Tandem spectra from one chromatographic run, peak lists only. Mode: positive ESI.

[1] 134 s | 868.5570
[81.070, 8]
[84.081, 36]
[102.091, 100]
[123.117, 20]
[184.168, 5]
[202.108, 65]
[284.186, 11]
[285.181, 7]
[329.161, 5]
[493.862, 6]

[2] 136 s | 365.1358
[56.985, 2]
[63.947, 2]
[67.945, 2]
[70.957, 2]
[81.070, 3]
[84.081, 2]
[90.976, 4]
[102.091, 5]
[123.117, 5]
[145.049, 3]
[202.109, 2]
[365.136, 100]

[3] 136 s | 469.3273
[51.931, 4]
[83.085, 7]
[118.912, 6]
[119.947, 7]
[123.117, 38]
[125.136, 5]
[140.068, 29]
[168.138, 7]
[266.287, 7]
[369.238, 57]
[469.328, 100]

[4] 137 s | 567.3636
[81.070, 7]
[84.081, 100]
[110.096, 6]
[123.117, 37]
[145.049, 6]
[166.159, 22]
[202.108, 63]
[227.137, 5]
[284.186, 29]
[285.180, 18]
[338.753, 5]
[485.287, 9]
[567.365, 62]

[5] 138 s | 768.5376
[84.081, 18]
[102.091, 100]
[123.117, 11]
[128.107, 6]
[184.170, 23]
[202.106, 13]
[385.271, 9]
[768.531, 6]

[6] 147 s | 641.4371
[81.070, 6]
[84.081, 16]
[101.023, 6]
[102.091, 100]
[123.117, 14]
[128.107, 6]
[202.108, 12]
[258.169, 13]
[340.248, 6]
[385.271, 10]
[641.439, 11]

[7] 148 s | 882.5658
[84.081, 35]
[102.091, 100]
[123.117, 26]
[128.107, 5]
[159.065, 18]
[166.159, 7]
[183.222, 4]
[184.169, 23]
[202.107, 23]
[216.123, 46]
[240.246, 5]
[298.198, 8]
[326.342, 4]
[355.047, 9]

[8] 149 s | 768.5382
[84.081, 17]
[102.091, 100]
[123.117, 10]
[184.170, 12]
[202.109, 8]
[385.271, 4]

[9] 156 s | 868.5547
[84.081, 35]
[102.091, 100]
[117.005, 6]
[122.124, 7]
[123.117, 15]
[124.951, 7]
[128.107, 8]
[184.170, 10]
[202.108, 55]
[284.185, 12]
[347.432, 7]
[393.783, 6]
[749.666, 7]

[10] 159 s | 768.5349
[84.081, 23]
[102.091, 100]
[123.117, 7]
[145.922, 4]
[184.170, 20]
[202.107, 8]
[258.736, 5]
[285.181, 4]
[290.270, 5]
[385.271, 7]
[431.529, 5]
[434.441, 5]
[462.802, 4]
[583.277, 5]
[671.156, 5]

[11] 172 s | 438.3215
[85.065, 4]
[123.117, 3]
[195.138, 10]
[298.201, 33]
[299.204, 5]
[338.233, 74]
[339.236, 14]
[438.322, 100]

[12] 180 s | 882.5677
[81.070, 5]
[84.081, 38]
[102.091, 100]
[123.117, 29]
[184.170, 16]
[202.107, 15]
[216.123, 33]
[285.180, 11]
[298.200, 6]

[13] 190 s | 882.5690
[84.081, 46]
[102.091, 100]
[123.117, 23]
[159.066, 4]
[166.159, 6]
[184.170, 18]
[202.107, 16]
[216.124, 33]
[298.200, 7]
[613.891, 4]
[736.219, 4]
[754.095, 5]
[849.614, 4]

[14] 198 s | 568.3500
[50.973, 6]
[64.978, 8]
[84.081, 31]
[90.977, 10]
[102.091, 60]
[109.914, 6]
[123.116, 47]
[132.963, 6]
[140.068, 100]
[189.031, 7]
[354.226, 60]
[355.230, 10]
[385.323, 6]
[453.950, 7]
[568.349, 28]

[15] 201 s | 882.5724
[63.058, 4]
[84.081, 35]
[102.091, 100]
[106.118, 5]
[123.117, 27]
[159.065, 6]
[184.170, 8]
[195.835, 5]
[202.108, 21]
[216.123, 34]
[285.181, 6]
[298.202, 6]
[347.225, 5]
[772.329, 6]

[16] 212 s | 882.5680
[84.081, 33]
[90.941, 7]
[102.091, 100]
[123.117, 27]
[169.021, 7]
[184.169, 12]
[202.107, 12]
[216.123, 28]
[267.785, 6]
[298.202, 13]
[359.974, 7]
[394.295, 7]
[453.194, 8]

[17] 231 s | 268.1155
[71.086, 5]
[80.948, 6]
[81.070, 13]
[85.065, 6]
[87.044, 47]
[90.977, 6]
[93.070, 12]
[95.086, 13]
[97.065, 4]
[99.044, 13]
[101.060, 56]
[105.034, 15]
[107.085, 5]
[109.101, 5]
[119.086, 4]
[121.101, 6]
[123.080, 5]
[123.117, 5]
[125.060, 4]
[149.060, 37]
[150.064, 5]
[172.097, 68]
[186.112, 100]
[187.116, 14]
[209.118, 10]
[249.148, 6]
[251.201, 14]
[268.116, 28]

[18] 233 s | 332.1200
[57.070, 13]
[105.033, 7]
[123.044, 7]
[149.060, 100]
[150.063, 9]
[154.017, 25]
[276.053, 38]
[277.056, 6]
[332.117, 5]

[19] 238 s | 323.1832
[57.034, 8]
[57.070, 10]
[58.047, 9]
[71.086, 10]
[87.044, 13]
[101.059, 14]
[109.101, 15]
[123.116, 13]
[124.036, 13]
[128.953, 14]
[139.076, 13]
[149.024, 16]
[277.179, 16]
[323.183, 100]

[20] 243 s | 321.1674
[50.908, 5]
[92.057, 7]
[109.074, 6]
[275.196, 10]
[299.808, 6]
[321.167, 100]

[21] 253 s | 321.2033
[57.070, 6]
[71.086, 6]
[80.948, 6]
[89.060, 11]
[95.085, 7]
[109.065, 5]
[199.150, 6]
[303.196, 6]
[321.204, 100]

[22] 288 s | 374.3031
[87.044, 1]
[90.977, 36]
[158.964, 5]
[159.864, 2]
[327.227, 6]
[374.303, 100]

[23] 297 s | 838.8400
[59.050, 5]
[90.976, 30]
[158.964, 44]
[194.920, 5]
[226.952, 100]
[279.699, 4]
[294.938, 7]
[362.927, 10]
[532.891, 4]

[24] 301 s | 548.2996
[80.948, 15]
[82.945, 4]
[90.977, 17]
[119.086, 100]
[120.089, 4]
[133.065, 12]
[140.069, 5]
[216.923, 13]
[226.951, 6]
[345.202, 5]

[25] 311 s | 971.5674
[441.218, 13]
[497.279, 100]
[498.282, 27]

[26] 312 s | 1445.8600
[441.217, 13]
[497.279, 100]
[498.283, 19]

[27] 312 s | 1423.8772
[57.071, 6]
[251.046, 37]
[252.050, 5]
[307.109, 58]
[308.112, 8]
[363.172, 100]
[364.176, 22]
[419.235, 47]
[420.237, 12]
[475.297, 27]
[476.301, 8]

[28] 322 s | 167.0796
[84.045, 5]
[87.044, 20]
[109.076, 7]
[124.087, 100]
[125.071, 9]
[125.082, 16]
[125.090, 9]
[149.071, 5]
[150.066, 6]
[167.080, 35]

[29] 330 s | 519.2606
[57.070, 4]
[62.964, 2]
[80.948, 6]
[224.872, 3]
[307.109, 4]
[313.281, 3]
[357.217, 3]
[363.172, 11]
[473.400, 4]
[519.261, 100]

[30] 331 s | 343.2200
[80.948, 32]
[89.060, 10]
[95.086, 4]
[105.033, 72]
[107.967, 17]
[133.086, 9]
[163.075, 100]
[164.079, 10]
[281.247, 10]
[307.261, 4]
[343.223, 45]

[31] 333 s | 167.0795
[80.948, 7]
[84.045, 9]
[87.044, 12]
[124.087, 100]
[125.071, 13]
[125.082, 18]
[125.090, 7]
[126.066, 4]
[150.066, 10]
[167.080, 55]

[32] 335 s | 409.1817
[55.055, 4]
[57.070, 67]
[59.991, 21]
[71.086, 5]
[89.042, 5]
[89.060, 4]
[95.085, 7]
[116.053, 89]
[123.117, 5]
[172.115, 100]
[173.119, 8]
[204.088, 19]
[273.831, 4]
[391.358, 6]

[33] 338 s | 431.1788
[119.086, 16]
[123.022, 1]
[135.080, 5]
[313.382, 1]
[415.148, 2]
[431.179, 100]

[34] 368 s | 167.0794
[87.044, 6]
[124.087, 100]
[125.071, 7]
[125.082, 9]
[125.089, 8]
[167.080, 25]

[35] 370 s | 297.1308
[51.978, 5]
[74.087, 6]
[78.006, 6]
[87.044, 26]
[147.858, 7]
[230.876, 7]
[297.130, 100]

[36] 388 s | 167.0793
[87.044, 41]
[124.087, 100]
[125.071, 8]
[125.082, 15]
[125.090, 9]
[167.079, 46]

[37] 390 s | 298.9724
[89.060, 8]
[90.977, 22]
[135.003, 18]
[162.998, 100]
[184.889, 14]

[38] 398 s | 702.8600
[56.075, 5]
[90.977, 62]
[118.940, 7]
[158.964, 72]
[226.951, 100]
[249.019, 8]
[340.869, 9]
[362.927, 9]

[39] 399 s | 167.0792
[87.044, 51]
[109.076, 6]
[124.087, 100]
[125.071, 7]
[125.082, 17]
[125.091, 9]
[167.079, 38]

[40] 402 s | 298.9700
[89.060, 12]
[90.977, 27]
[135.003, 23]
[162.998, 100]
[184.889, 14]

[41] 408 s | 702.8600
[75.062, 5]
[90.977, 60]
[158.964, 62]
[226.952, 100]
[362.925, 15]
[459.391, 4]
[461.127, 4]
[473.766, 5]
[507.590, 5]
[658.805, 5]

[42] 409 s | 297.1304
[81.869, 2]
[87.044, 14]
[90.976, 15]
[102.008, 2]
[119.862, 2]
[136.995, 3]
[149.146, 3]
[158.122, 3]
[158.965, 3]
[161.018, 13]
[177.131, 3]
[184.888, 3]
[192.142, 2]
[202.872, 3]
[225.110, 3]
[297.130, 100]

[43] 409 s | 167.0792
[87.044, 53]
[124.087, 100]
[125.071, 10]
[125.082, 15]
[125.090, 9]
[167.079, 35]

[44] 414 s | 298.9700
[89.060, 4]
[90.977, 21]
[135.003, 18]
[162.998, 100]
[184.889, 14]

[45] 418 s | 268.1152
[73.029, 5]
[87.044, 54]
[90.977, 64]
[98.984, 6]
[101.060, 58]
[102.063, 5]
[132.987, 5]
[158.964, 14]
[172.097, 72]
[173.101, 8]
[186.112, 100]
[187.116, 12]
[194.078, 4]
[208.094, 5]
[268.115, 23]

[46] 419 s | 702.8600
[90.977, 56]
[158.964, 46]
[226.951, 100]
[362.926, 13]

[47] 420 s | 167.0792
[87.044, 40]
[124.087, 100]
[125.071, 9]
[125.082, 11]
[125.091, 8]
[167.079, 30]

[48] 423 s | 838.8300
[59.049, 10]
[90.977, 43]
[124.957, 5]
[158.964, 45]
[226.952, 100]
[308.293, 6]
[362.927, 22]
[480.828, 7]
[547.922, 6]
[560.709, 6]
[604.781, 6]

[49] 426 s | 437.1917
[82.034, 5]
[89.060, 11]
[90.977, 22]
[148.982, 14]
[437.193, 100]

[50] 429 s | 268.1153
[87.044, 59]
[90.977, 59]
[98.984, 7]
[101.060, 60]
[158.964, 13]
[172.097, 65]
[173.101, 8]
[186.112, 100]
[187.116, 11]
[194.079, 5]
[208.095, 7]
[268.115, 22]

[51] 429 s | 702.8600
[90.977, 53]
[158.964, 58]
[226.952, 100]
[362.928, 19]

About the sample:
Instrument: Q Exactive
Sample: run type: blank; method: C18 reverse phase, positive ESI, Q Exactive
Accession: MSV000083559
